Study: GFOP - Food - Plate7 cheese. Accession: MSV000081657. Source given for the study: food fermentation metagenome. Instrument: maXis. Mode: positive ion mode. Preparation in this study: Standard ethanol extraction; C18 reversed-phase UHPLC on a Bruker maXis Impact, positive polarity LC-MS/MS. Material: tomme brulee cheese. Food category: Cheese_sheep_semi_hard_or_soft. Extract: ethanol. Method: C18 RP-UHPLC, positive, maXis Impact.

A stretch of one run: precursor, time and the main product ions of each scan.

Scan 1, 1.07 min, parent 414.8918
[110.0716,1.00],[245.1138,0.22],[70.0667,0.22],[231.1251,0.21],[235.1196,0.16],[330.1959,0.13],[183.1493,0.12],[111.0733,0.10],[155.0917,0.08],[266.1276,0.08],[129.1026,0.06],[399.7198,0.06],[86.0990,0.05],[323.1436,0.05],[298.1801,0.05],[295.1833,0.05],[171.1116,0.05],[93.0464,0.05],[365.2219,0.04],[186.0896,0.04],[143.1170,0.04],[331.1909,0.04]

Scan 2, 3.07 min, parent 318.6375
[252.1188,1.00],[233.1153,0.67],[110.0702,0.61],[274.1310,0.46],[206.0966,0.30],[129.1029,0.27],[242.1168,0.21],[84.0820,0.21],[243.1172,0.21],[204.1024,0.18],[203.0958,0.16],[209.0893,0.15],[111.0738,0.15],[186.0838,0.15],[220.1013,0.14],[224.1089,0.14]

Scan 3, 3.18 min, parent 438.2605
[129.1025,1.00],[244.1657,0.36],[226.1534,0.13],[147.1144,0.12],[84.0821,0.10],[70.0663,0.08],[183.1495,0.06],[157.0977,0.06],[104.0519,0.05],[130.0851,0.05],[130.1033,0.05],[325.2236,0.05],[72.0807,0.05],[205.1008,0.04],[245.1676,0.04],[256.1630,0.04],[233.0951,0.04],[344.1336,0.03]

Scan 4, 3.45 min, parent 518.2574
[187.1075,1.00],[411.2101,0.54],[142.0862,0.25],[411.7121,0.25],[356.1575,0.14],[188.1102,0.14],[359.6968,0.10],[70.0651,0.10],[470.2357,0.09],[453.2082,0.08],[217.0801,0.08],[189.0845,0.08],[269.1243,0.07],[185.0907,0.07],[373.1874,0.07],[412.2125,0.06],[317.1537,0.06],[157.0992,0.06],[169.0978,0.06],[127.0884,0.06],[136.0759,0.06],[360.1957,0.06]

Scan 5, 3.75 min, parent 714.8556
[314.1703,1.00],[217.1179,0.35],[369.1777,0.33],[171.1495,0.32],[288.1189,0.29],[468.2435,0.28],[585.3224,0.28],[270.1104,0.26],[486.2556,0.25],[387.1833,0.20],[201.1235,0.19],[385.2089,0.17],[315.1736,0.15],[173.1286,0.15],[567.3154,0.15],[533.3074,0.15],[357.2130,0.14],[199.1464,0.13],[256.1656,0.13],[187.0705,0.10],[200.1455,0.09],[286.1363,0.09]

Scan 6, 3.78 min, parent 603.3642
[244.1281,1.00],[147.0759,0.28],[226.1538,0.17],[245.1311,0.13],[227.1023,0.07],[311.1714,0.05],[438.3053,0.05],[325.2219,0.05],[101.0704,0.05],[130.0494,0.04],[129.1018,0.04],[70.0656,0.04]

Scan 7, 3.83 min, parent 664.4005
[622.0250,1.00],[549.3372,0.87],[436.2537,0.74],[129.1019,0.49],[408.2577,0.49],[664.3991,0.39],[550.3415,0.31],[521.3442,0.28],[437.2565,0.27],[450.2685,0.26],[418.2401,0.20],[337.1877,0.19],[209.0906,0.14],[522.3480,0.11],[623.0314,0.11],[341.2534,0.08],[181.0940,0.07],[217.1179,0.07],[451.2753,0.07],[409.2646,0.07],[157.1318,0.06],[338.1884,0.06]

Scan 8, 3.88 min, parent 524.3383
[169.1319,1.00],[197.1265,0.83],[185.1633,0.26],[310.2093,0.25],[312.1885,0.24],[213.1579,0.23],[116.0695,0.14],[198.1294,0.12],[170.1349,0.12],[215.1375,0.07],[70.0652,0.07],[313.1907,0.06],[211.1421,0.06],[311.2138,0.05],[214.1626,0.04],[409.2755,0.04],[425.2727,0.04],[86.0955,0.04]

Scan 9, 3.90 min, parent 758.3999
[245.1113,1.00],[489.2291,0.43],[758.3996,0.18],[560.2651,0.16],[217.1312,0.14],[246.1146,0.12],[490.2319,0.12],[199.1421,0.11],[514.2966,0.10],[392.1776,0.10],[316.1621,0.09],[270.1783,0.08],[367.2303,0.07],[169.0955,0.06],[486.3022,0.06],[561.2679,0.05],[171.1475,0.05],[296.1577,0.05],[288.1678,0.04],[515.2999,0.03]

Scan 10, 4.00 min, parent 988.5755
[988.5761,1.00],[745.4563,0.20],[549.3358,0.17],[244.1280,0.15],[440.2462,0.09],[436.2530,0.07],[746.4630,0.07],[550.3382,0.06],[717.4596,0.03],[646.3831,0.03],[521.3405,0.03],[553.3340,0.03],[441.2488,0.03],[533.3043,0.03],[408.2577,0.03],[537.3754,0.02],[245.1322,0.02],[337.1871,0.02],[747.4551,0.02],[450.2693,0.02],[632.3714,0.02],[129.0983,0.01]

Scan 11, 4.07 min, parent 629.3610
[245.1268,1.00],[217.1321,0.84],[360.1887,0.80],[199.1425,0.39],[263.1367,0.34],[431.2248,0.31],[169.0956,0.30],[316.1631,0.28],[171.1476,0.26],[270.1792,0.19],[361.1927,0.17],[246.1296,0.16],[116.0701,0.14],[218.1352,0.13],[367.2328,0.11],[141.1009,0.11],[120.0794,0.11],[514.2988,0.10],[629.3597,0.10],[296.1588,0.08],[432.2278,0.07],[288.1694,0.07]

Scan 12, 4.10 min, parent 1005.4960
[1005.4957,1.00],[230.1108,0.28],[776.3946,0.20],[777.3889,0.10],[598.3160,0.09],[497.2662,0.08],[748.4004,0.08],[509.2300,0.06],[369.2082,0.06],[749.4037,0.06],[233.1255,0.05],[440.2483,0.04],[231.1117,0.04],[341.2151,0.03],[599.3205,0.03],[778.3989,0.03],[939.5489,0.03],[988.4621,0.03],[566.2579,0.03],[403.1968,0.03],[489.7500,0.03],[940.5405,0.03]

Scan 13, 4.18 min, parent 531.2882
[229.1529,1.00],[155.0811,0.38],[127.0850,0.26],[230.1572,0.09],[528.7573,0.08],[217.1321,0.08],[302.1448,0.07],[529.2563,0.07],[70.0652,0.06],[284.1365,0.06],[376.2213,0.06],[274.1517,0.05],[120.0792,0.05],[245.1241,0.05],[425.2090,0.04],[156.0827,0.04],[129.1026,0.03]

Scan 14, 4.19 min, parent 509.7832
[86.0961,1.00],[244.0905,0.87],[183.1116,0.78],[228.1324,0.58],[200.1377,0.55],[322.1844,0.55],[435.2680,0.51],[305.1582,0.39],[211.1063,0.37],[216.0966,0.33],[358.1330,0.31],[226.0802,0.29],[253.1637,0.26],[141.1016,0.23],[357.1746,0.22],[288.2009,0.21],[175.1172,0.19],[409.1692,0.17],[401.2841,0.16],[436.2708,0.16],[199.0700,0.15],[341.1073,0.15]

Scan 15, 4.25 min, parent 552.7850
[230.1115,1.00],[136.0750,0.29],[217.1306,0.19],[235.1430,0.16],[403.1945,0.14],[213.0861,0.13],[245.1275,0.12],[346.1729,0.12],[183.1487,0.11],[231.1148,0.11],[70.0646,0.09],[500.2460,0.08],[133.0605,0.07],[341.2171,0.07],[256.1267,0.06],[263.1368,0.06],[155.0798,0.06],[328.1638,0.05],[385.1854,0.04],[120.0811,0.04],[137.0773,0.04],[359.1699,0.04]

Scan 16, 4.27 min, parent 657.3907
[360.1885,1.00],[263.1369,0.35],[361.1916,0.24],[199.1426,0.13],[171.1475,0.07],[264.1399,0.07],[459.2559,0.05],[197.1266,0.04]

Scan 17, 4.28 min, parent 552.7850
[230.1119,1.00],[136.0744,0.26],[213.0861,0.20],[217.1313,0.19],[245.1250,0.16],[235.1425,0.15],[403.1916,0.14],[231.1141,0.11],[183.1481,0.10],[263.1357,0.10],[346.1730,0.10],[500.2476,0.09],[70.0653,0.08],[328.1625,0.07],[133.0597,0.07],[155.0796,0.06],[256.1288,0.06],[341.2157,0.06],[385.1854,0.05],[404.2002,0.04],[137.0788,0.03],[236.1448,0.03]

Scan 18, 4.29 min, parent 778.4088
[292.1268,1.00],[136.0740,0.85],[778.4168,0.68],[181.0957,0.49],[421.1678,0.44],[258.1054,0.31],[647.3342,0.29],[534.2496,0.27],[169.1318,0.25],[277.1518,0.25],[568.3294,0.25],[249.1575,0.24],[197.1272,0.22],[371.1894,0.22],[406.1951,0.21],[769.4297,0.19],[275.1000,0.18],[293.1306,0.18],[422.1695,0.16],[568.8301,0.16],[240.0958,0.14],[619.3383,0.13]

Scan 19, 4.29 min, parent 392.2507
[120.0797,1.00],[233.1627,0.22],[86.0960,0.16],[121.0826,0.08],[245.1845,0.07],[234.1660,0.03]

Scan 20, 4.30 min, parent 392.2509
[120.0796,1.00],[233.1627,0.18],[86.0961,0.15],[121.0824,0.09],[245.1830,0.05],[136.0744,0.05],[249.1583,0.03]

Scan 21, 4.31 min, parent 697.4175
[356.1895,1.00],[243.1065,0.75],[469.2726,0.41],[229.1527,0.31],[339.1642,0.20],[357.1927,0.19],[338.1786,0.18],[311.1689,0.18],[328.1950,0.13],[697.4162,0.12],[451.2615,0.12],[470.2748,0.11],[225.0959,0.11],[226.0806,0.11],[244.1099,0.09],[342.2361,0.08],[452.2509,0.07],[86.0961,0.06],[198.0855,0.05],[441.2779,0.05],[424.2525,0.04],[215.1119,0.04]

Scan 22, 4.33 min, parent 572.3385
[473.2711,1.00],[376.2195,0.34],[169.1319,0.30],[474.2744,0.30],[197.1264,0.29],[217.1314,0.20],[245.1261,0.18],[279.1679,0.16],[572.3373,0.13],[120.0794,0.08],[377.2230,0.08],[126.0535,0.08],[360.1887,0.07],[70.0651,0.07],[200.1376,0.06],[342.1770,0.06],[229.1520,0.05],[475.2768,0.05],[195.1110,0.05],[294.1790,0.04],[98.0589,0.03],[170.1349,0.03]

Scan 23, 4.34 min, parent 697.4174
[356.1899,1.00],[243.1067,0.86],[469.2727,0.34],[229.1521,0.33],[338.1794,0.24],[311.1682,0.23],[339.1624,0.22],[357.1906,0.18],[226.0800,0.14],[328.1950,0.13],[451.2617,0.13],[225.0961,0.11],[244.1095,0.11],[697.4144,0.11],[470.2717,0.11],[342.2335,0.10],[198.0861,0.10],[452.2477,0.07],[230.1573,0.07],[441.2777,0.06],[86.0955,0.05],[679.4089,0.05]

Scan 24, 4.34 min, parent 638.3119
[227.1005,1.00],[374.1673,0.75],[638.3113,0.53],[326.1683,0.46],[245.1254,0.46],[473.2339,0.33],[217.1316,0.32],[491.2444,0.31],[199.1058,0.24],[120.0796,0.21],[445.2396,0.19],[375.1702,0.18],[201.1223,0.17],[265.1535,0.13],[166.0841,0.12],[229.1148,0.12],[492.2457,0.11],[333.0592,0.10],[228.1028,0.10],[246.1279,0.09],[346.1726,0.09],[474.2372,0.08]

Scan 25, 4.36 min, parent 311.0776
[156.0753,1.00],[156.0097,0.41],[108.0432,0.33],[311.0773,0.21],[92.0489,0.15],[245.1008,0.12],[154.0598,0.11],[218.0204,0.08],[173.0563,0.08],[157.0781,0.07],[155.0679,0.07],[230.0782,0.05],[141.0526,0.04],[127.0495,0.04]

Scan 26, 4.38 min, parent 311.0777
[156.0752,1.00],[108.0432,0.41],[156.0097,0.40],[92.0490,0.22],[311.0779,0.15],[154.0592,0.13],[245.1008,0.12],[173.0573,0.08],[155.0658,0.07],[157.0779,0.07],[218.0205,0.07],[230.0783,0.05],[127.0490,0.04],[141.0513,0.04],[110.0587,0.03]

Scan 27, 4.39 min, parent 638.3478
[263.1363,1.00],[426.1978,0.24],[136.0742,0.22],[213.1576,0.20],[185.1632,0.18],[264.1396,0.16],[427.2016,0.06],[261.1202,0.06],[233.1258,0.05],[376.2191,0.03]

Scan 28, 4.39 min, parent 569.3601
[473.2704,1.00],[200.1375,0.50],[229.1528,0.43],[376.2193,0.34],[169.1325,0.27],[228.1314,0.26],[197.1263,0.24],[217.1316,0.18],[474.2739,0.18],[245.1253,0.17],[279.1692,0.14],[126.0539,0.09],[120.0793,0.09],[360.1891,0.08],[70.0650,0.08],[342.1786,0.08],[230.1559,0.06],[341.2145,0.06],[377.2239,0.06],[195.1109,0.06],[342.2344,0.05],[201.1385,0.05]

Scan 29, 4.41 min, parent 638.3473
[263.1359,1.00],[136.0742,0.27],[185.1629,0.22],[426.1975,0.21],[213.1573,0.20],[264.1392,0.16],[261.1204,0.05],[427.2008,0.05],[233.1261,0.05],[70.0651,0.04]

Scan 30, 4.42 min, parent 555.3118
[233.1621,1.00],[120.0784,0.79],[261.1568,0.52],[295.1630,0.36],[86.0963,0.33],[182.0778,0.21],[234.1670,0.16],[199.1794,0.14],[226.1504,0.11],[262.1603,0.10],[169.1297,0.09],[553.7728,0.09],[474.2278,0.09],[183.1452,0.09],[433.2294,0.08],[230.1132,0.07],[227.1712,0.07],[217.1297,0.06],[121.0835,0.06],[227.1001,0.06],[538.7921,0.06],[165.0547,0.05]

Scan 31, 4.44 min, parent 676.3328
[263.1360,1.00],[226.1530,0.23],[264.1387,0.20],[376.1631,0.17],[217.1314,0.12],[120.0791,0.11],[166.0846,0.11],[389.2131,0.10],[104.0512,0.09],[181.0950,0.09],[201.1044,0.09],[245.1242,0.09],[229.0968,0.09],[326.1694,0.08],[676.3284,0.08],[209.0892,0.08],[70.0653,0.06],[633.3348,0.06],[129.1017,0.05],[377.1644,0.05],[417.2133,0.05],[431.2165,0.05]

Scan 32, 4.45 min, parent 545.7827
[545.7833,1.00],[457.7261,0.27],[480.7296,0.27],[424.1883,0.22],[537.2686,0.20],[466.2360,0.18],[489.2438,0.17],[481.2303,0.17],[515.7726,0.14],[468.2314,0.13],[352.6615,0.13],[458.2302,0.12],[436.7163,0.12],[537.7711,0.12],[459.2318,0.11],[466.7385,0.11],[424.6899,0.11],[516.2753,0.10],[445.2309,0.10],[361.1702,0.09],[468.7350,0.08],[155.0796,0.08]

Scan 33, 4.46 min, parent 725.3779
[263.1364,1.00],[201.1211,0.57],[300.1890,0.56],[426.1972,0.25],[173.1265,0.16],[264.1400,0.15],[136.0741,0.10],[463.2498,0.08],[301.1900,0.07],[427.1990,0.06],[202.1235,0.06],[435.2550,0.04],[235.1384,0.04],[261.1216,0.04],[233.1255,0.04],[255.1680,0.03]

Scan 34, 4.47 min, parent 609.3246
[230.1108,1.00],[185.1630,0.14],[136.0745,0.14],[213.1578,0.14],[213.0852,0.13],[231.1142,0.13],[217.1313,0.09],[346.1720,0.09],[585.3339,0.09],[245.1263,0.09],[403.1940,0.08],[70.0652,0.06],[183.1471,0.05],[133.0590,0.05],[328.1621,0.05],[500.2457,0.04],[256.1255,0.04],[341.2145,0.03],[261.1205,0.03],[155.0793,0.03]

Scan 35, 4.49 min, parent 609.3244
[230.1109,1.00],[185.1625,0.17],[136.0738,0.15],[213.1577,0.15],[213.0845,0.13],[217.1305,0.11],[231.1134,0.10],[403.1932,0.10],[245.1252,0.10],[585.3334,0.09],[346.1723,0.08],[70.0650,0.07],[133.0596,0.06],[183.1474,0.06],[328.1613,0.06],[341.2144,0.05],[500.2436,0.04],[256.1261,0.04],[261.1201,0.04],[155.0799,0.04],[385.1833,0.03]

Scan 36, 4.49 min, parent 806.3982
[806.3984,1.00],[491.2437,0.80],[227.0998,0.52],[326.1671,0.43],[169.0953,0.26],[492.2474,0.23],[641.3216,0.22],[141.1006,0.13],[316.1616,0.13],[638.3109,0.13],[542.2538,0.13],[265.1514,0.11],[199.1050,0.10],[613.3282,0.10],[473.2335,0.10],[374.1662,0.09],[245.1253,0.09],[642.3254,0.08],[120.0793,0.08],[327.1701,0.08],[298.1534,0.06],[735.3641,0.06]

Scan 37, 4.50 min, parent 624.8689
[622.0212,1.00],[623.0240,0.15],[169.1316,0.13],[539.9987,0.09],[197.1263,0.09],[229.1518,0.06],[624.8690,0.04],[558.0096,0.03],[477.9849,0.03]

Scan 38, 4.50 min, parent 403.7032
[120.0794,1.00],[169.0952,0.35],[141.1013,0.32],[166.0847,0.24],[227.1002,0.24],[217.1308,0.21],[199.1052,0.21],[245.1259,0.14],[121.0806,0.11],[298.1508,0.11],[316.1622,0.09],[70.0650,0.07],[270.1579,0.05],[72.0827,0.05],[326.1690,0.05],[374.1674,0.04],[149.0572,0.04],[218.1355,0.04],[170.0985,0.04],[195.1470,0.04],[131.0460,0.03],[280.1600,0.03]

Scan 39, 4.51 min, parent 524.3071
[136.0741,1.00],[249.1570,0.31],[258.1058,0.11],[401.2822,0.10],[137.0776,0.10],[288.1995,0.09],[86.0957,0.09],[514.3641,0.08],[371.1884,0.08],[277.1509,0.07],[271.1723,0.07],[240.0945,0.06],[250.1601,0.05],[119.0477,0.04],[253.1629,0.04],[215.1372,0.04],[214.1524,0.04],[353.1788,0.03],[243.1316,0.03],[129.0649,0.03]

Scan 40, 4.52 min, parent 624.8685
[622.0208,1.00],[169.1316,0.23],[623.0238,0.17],[197.1262,0.14],[229.1516,0.10],[539.9994,0.09],[624.8680,0.05],[558.0116,0.03]

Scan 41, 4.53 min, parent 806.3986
[806.3996,1.00],[491.2447,0.98],[227.1004,0.66],[326.1676,0.61],[169.0951,0.37],[492.2465,0.30],[641.3223,0.26],[316.1637,0.17],[265.1511,0.17],[141.0997,0.17],[542.2560,0.16],[638.3096,0.15],[245.1249,0.14],[473.2306,0.14],[199.1056,0.14],[298.1560,0.11],[374.1660,0.11],[120.0789,0.10],[327.1719,0.10],[613.3236,0.10],[642.3215,0.10],[229.1156,0.08]

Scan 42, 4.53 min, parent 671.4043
[473.2699,1.00],[474.2730,0.28],[376.2191,0.19],[245.1254,0.08],[279.1671,0.06],[217.1313,0.06],[360.1879,0.05],[475.2752,0.04],[342.1769,0.04],[377.2212,0.04],[199.1418,0.04],[195.1109,0.03],[120.0796,0.03]

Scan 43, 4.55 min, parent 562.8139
[245.1111,1.00],[199.1418,0.43],[171.1471,0.41],[342.1776,0.31],[455.2582,0.25],[427.2648,0.13],[120.0791,0.13],[217.1317,0.12],[246.1147,0.12],[472.2847,0.10],[358.2076,0.08],[555.3207,0.08],[195.1093,0.07],[343.1785,0.07],[486.2654,0.07],[200.1445,0.07],[355.1565,0.06],[70.0648,0.06],[456.2621,0.06],[314.1825,0.06],[197.1269,0.05],[209.0894,0.05]

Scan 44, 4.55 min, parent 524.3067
[136.0740,1.00],[249.1558,0.27],[86.0945,0.11],[258.1049,0.11],[277.1529,0.10],[401.2834,0.10],[271.1706,0.09],[137.0779,0.09],[288.1978,0.07],[240.0941,0.07],[253.1633,0.07],[371.1885,0.06],[514.3654,0.06],[353.1755,0.04],[214.1521,0.04],[250.1588,0.04],[119.0471,0.04],[342.2000,0.04],[215.1344,0.04],[147.0739,0.04],[384.2564,0.03],[101.0688,0.03]

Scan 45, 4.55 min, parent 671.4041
[473.2692,1.00],[474.2724,0.32],[376.2183,0.18],[245.1242,0.09],[279.1668,0.06],[360.1876,0.05],[217.1310,0.05],[377.2214,0.04],[342.1761,0.04],[475.2755,0.04],[120.0791,0.04],[126.0543,0.03]

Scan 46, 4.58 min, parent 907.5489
[907.5488,1.00],[679.4043,0.67],[566.3222,0.56],[453.2402,0.40],[680.4072,0.26],[538.3270,0.19],[567.3246,0.18],[340.1573,0.13],[651.4095,0.12],[454.2429,0.10],[662.3779,0.08],[425.2454,0.07],[549.2966,0.07],[229.1517,0.07],[539.3295,0.06],[681.4094,0.06],[226.1154,0.05],[339.1979,0.05],[356.1882,0.05],[436.2145,0.05],[521.3011,0.04],[652.4136,0.04]

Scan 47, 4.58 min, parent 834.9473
[292.1253,1.00],[229.1521,0.71],[136.0737,0.70],[421.1659,0.69],[834.9469,0.68],[181.0951,0.46],[624.8679,0.31],[625.3692,0.27],[169.1317,0.22],[275.0989,0.20],[293.1279,0.20],[197.1257,0.20],[422.1697,0.17],[258.1051,0.16],[730.3665,0.13],[617.2844,0.12],[264.1313,0.11],[310.2094,0.10],[689.3870,0.09],[625.8738,0.09],[326.1685,0.09],[686.3852,0.08]

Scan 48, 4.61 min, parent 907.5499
[491.2435,1.00],[735.3613,0.78],[905.4644,0.56],[326.1669,0.37],[736.3641,0.34],[227.0998,0.29],[492.2470,0.29],[740.3867,0.17],[570.2839,0.15],[245.1253,0.15],[471.2174,0.14],[907.5484,0.14],[268.1617,0.13],[217.1311,0.12],[679.4051,0.10],[566.3212,0.10],[737.3671,0.08],[415.2287,0.07],[741.3907,0.07],[641.3208,0.07],[265.1516,0.07],[453.2390,0.06]

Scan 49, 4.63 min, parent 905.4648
[491.2439,1.00],[735.3615,0.69],[905.4642,0.40],[326.1673,0.39],[227.1001,0.33],[736.3645,0.30],[492.2469,0.28],[570.2848,0.16],[471.2179,0.15],[245.1258,0.14],[217.1309,0.14],[740.3866,0.14],[268.1623,0.13],[265.1521,0.07],[387.2339,0.07],[737.3683,0.07],[415.2285,0.06],[473.2335,0.06],[327.1701,0.06],[641.3214,0.06],[741.3903,0.06],[638.3111,0.06]

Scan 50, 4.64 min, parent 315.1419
[120.0794,1.00],[221.0919,0.36],[149.0591,0.27],[103.0529,0.16],[72.0805,0.16],[230.0955,0.15],[121.0834,0.12],[253.1001,0.12],[301.0855,0.12],[260.0903,0.09],[244.0915,0.09],[250.0936,0.09],[277.1044,0.08],[176.0233,0.08],[224.0700,0.08],[286.1114,0.08],[208.0834,0.07],[221.0582,0.07],[273.0895,0.07],[228.1005,0.07],[241.0834,0.07],[222.0985,0.07]

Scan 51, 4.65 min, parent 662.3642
[245.1104,1.00],[397.2394,0.25],[496.3063,0.25],[298.1726,0.21],[583.3162,0.20],[246.1134,0.12],[455.2593,0.12],[342.1774,0.12],[199.1056,0.07],[584.3184,0.07],[296.1933,0.06],[197.1260,0.06],[398.2413,0.06],[297.1846,0.06],[427.2655,0.06],[497.3098,0.05],[593.3593,0.05],[355.1571,0.05],[369.2453,0.05],[148.0585,0.05],[472.2871,0.04],[555.3214,0.04]

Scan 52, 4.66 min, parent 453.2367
[120.0795,1.00],[217.1314,0.64],[245.1265,0.51],[166.0848,0.48],[199.1068,0.45],[227.1002,0.41],[70.0640,0.40],[381.7115,0.29],[169.1320,0.23],[72.0805,0.22],[218.1332,0.20],[326.1665,0.19],[430.2343,0.18],[171.1091,0.17],[445.7388,0.17],[143.1144,0.16],[197.1277,0.14],[298.1762,0.14],[433.1823,0.14],[268.1615,0.13],[171.1434,0.13],[121.0834,0.13]

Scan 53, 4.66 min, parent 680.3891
[229.1518,1.00],[658.8229,0.44],[659.3278,0.34],[339.1631,0.33],[311.1674,0.33],[86.0949,0.16],[228.1318,0.14],[630.3160,0.11],[230.1535,0.11],[659.8199,0.10],[341.2117,0.09],[594.3013,0.09],[312.1682,0.08],[622.0198,0.08],[452.2486,0.08],[458.7479,0.07],[522.7698,0.06],[630.8082,0.06],[340.1605,0.06],[226.0802,0.06],[127.0863,0.06],[169.1285,0.05]

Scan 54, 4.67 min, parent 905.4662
[491.2421,1.00],[735.3625,0.62],[905.4606,0.47],[326.1686,0.47],[227.1008,0.39],[492.2462,0.32],[736.3606,0.24],[217.1333,0.18],[245.1250,0.18],[268.1613,0.15],[471.2162,0.14],[327.1696,0.12],[740.3868,0.12],[570.2799,0.10],[641.3172,0.09],[737.3672,0.08],[265.1531,0.08],[638.3088,0.08],[415.2290,0.07],[741.3922,0.07],[316.1626,0.06],[902.4827,0.06]

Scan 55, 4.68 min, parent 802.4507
[230.1109,1.00],[296.1930,0.54],[471.3238,0.49],[331.1569,0.39],[197.1256,0.32],[395.2592,0.29],[583.3165,0.27],[226.1521,0.26],[397.2393,0.24],[549.3165,0.18],[227.0996,0.18],[119.0812,0.18],[169.1318,0.18],[342.1786,0.17],[725.4042,0.15],[455.2580,0.14],[496.3090,0.14],[549.8201,0.14],[472.3245,0.13],[584.3187,0.13],[332.1598,0.13],[202.1149,0.12]

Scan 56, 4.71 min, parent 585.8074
[227.0999,1.00],[583.3142,0.72],[150.0564,0.72],[197.1263,0.58],[455.2586,0.53],[199.1049,0.46],[86.0950,0.40],[342.1769,0.40],[245.1258,0.39],[169.1315,0.37],[263.1385,0.36],[441.2444,0.34],[133.0297,0.31],[554.3246,0.30],[427.2663,0.29],[486.2665,0.26],[217.1324,0.26],[489.2330,0.25],[555.3250,0.23],[120.0790,0.21],[358.2057,0.21],[294.1795,0.19]

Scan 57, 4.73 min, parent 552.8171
[193.0950,1.00],[136.0740,0.81],[221.0895,0.32],[86.0957,0.22],[401.2822,0.21],[288.1992,0.20],[514.3648,0.20],[258.1055,0.17],[371.1874,0.16],[271.1729,0.12],[194.0983,0.11],[215.1372,0.10],[240.0948,0.09],[529.3391,0.09],[243.1317,0.09],[334.1722,0.09],[137.0774,0.08],[515.3674,0.07],[253.1638,0.07],[353.1791,0.07],[214.1517,0.06],[249.1570,0.06]

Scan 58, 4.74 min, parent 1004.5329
[491.2440,1.00],[735.3618,0.90],[1004.5323,0.82],[736.3646,0.41],[326.1672,0.29],[492.2474,0.28],[806.3983,0.27],[227.1001,0.21],[570.2849,0.18],[839.4557,0.18],[514.2956,0.17],[471.2178,0.16],[807.4012,0.13],[245.1256,0.11],[737.3679,0.10],[217.1308,0.10],[740.3885,0.09],[840.4579,0.09],[486.3019,0.09],[367.2304,0.09],[316.1619,0.08],[270.1779,0.08]

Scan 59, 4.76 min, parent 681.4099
[169.1313,1.00],[197.1265,0.71],[681.4101,0.50],[342.2347,0.20],[183.1472,0.16],[211.1422,0.13],[310.2093,0.13],[510.7958,0.12],[559.3220,0.11],[615.8630,0.10],[170.1347,0.10],[367.2299,0.10],[198.1295,0.09],[559.8249,0.08],[616.3649,0.08],[70.0651,0.07],[511.2987,0.07],[343.2380,0.05],[461.2633,0.05],[388.7376,0.04],[245.1826,0.03],[254.1468,0.03]

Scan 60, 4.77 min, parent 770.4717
[473.2701,1.00],[474.2734,0.29],[376.2192,0.11],[199.1420,0.08],[770.4709,0.07],[572.3373,0.05],[475.2762,0.05],[342.1774,0.03],[279.1673,0.03],[245.1247,0.03],[360.1882,0.03]

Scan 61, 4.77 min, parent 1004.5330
[491.2440,1.00],[735.3618,0.87],[1004.5313,0.59],[326.1678,0.40],[736.3657,0.34],[492.2486,0.27],[227.0998,0.26],[806.3976,0.23],[570.2845,0.18],[471.2187,0.17],[514.2954,0.15],[245.1248,0.14],[839.4567,0.13],[217.1307,0.12],[270.1778,0.11],[367.2304,0.11],[807.3986,0.11],[316.1606,0.09],[740.3885,0.09],[840.4563,0.08],[486.3016,0.08],[737.3633,0.07]

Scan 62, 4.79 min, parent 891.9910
[891.9916,1.00],[292.1259,0.74],[421.1672,0.59],[136.0741,0.41],[342.2349,0.34],[681.4096,0.30],[181.0955,0.26],[681.9124,0.22],[730.3675,0.17],[197.1262,0.14],[169.1319,0.13],[422.1704,0.13],[275.0998,0.13],[293.1291,0.12],[211.1420,0.11],[617.2858,0.11],[682.4120,0.11],[258.1055,0.10],[745.9318,0.10],[183.1471,0.10],[746.4321,0.09],[310.2090,0.08]

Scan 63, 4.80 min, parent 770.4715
[473.2701,1.00],[474.2739,0.28],[376.2195,0.12],[199.1419,0.09],[770.4708,0.06],[572.3388,0.05],[475.2748,0.04],[245.1245,0.04],[360.1884,0.03],[342.1777,0.03]
